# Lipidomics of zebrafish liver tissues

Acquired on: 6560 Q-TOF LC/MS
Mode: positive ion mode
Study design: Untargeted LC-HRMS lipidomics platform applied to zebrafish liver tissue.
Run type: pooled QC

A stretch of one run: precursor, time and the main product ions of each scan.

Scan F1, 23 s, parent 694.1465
152.0653 12
600.1006 10
605.8068 5
694.1437 100

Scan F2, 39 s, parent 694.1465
133.0880 16
412.9048 8
596.8472 5
694.1411 100

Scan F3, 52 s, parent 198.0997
70.0504 17
112.0777 37
140.0731 100
198.0982 19

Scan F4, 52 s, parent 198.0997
85.0649 3
112.0800 11
124.0443 5
140.0722 28
198.0980 100

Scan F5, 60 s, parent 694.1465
594.2023 16
612.8837 9
615.2524 4
687.7924 5
694.1422 100

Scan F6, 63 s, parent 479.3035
80.9508 20
80.9729 2
200.9704 14
320.9352 4
335.2328 9
395.9120 3
479.2990 100

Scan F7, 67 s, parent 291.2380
85.0285 100
229.1444 23
291.2354 88

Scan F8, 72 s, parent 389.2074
182.9952 12
231.0842 4
299.9440 4
327.1112 100
389.2048 16

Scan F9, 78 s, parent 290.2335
85.0287 100
127.1090 5
229.1433 17

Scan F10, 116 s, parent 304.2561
99.0431 100
163.1104 4

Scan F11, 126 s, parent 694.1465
693.2194 15
694.1404 100

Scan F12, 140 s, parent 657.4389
89.0585 29
133.0853 12
199.1333 12
217.1203 16
226.1439 4
237.0776 4
517.0575 3
556.0312 3
657.4343 100
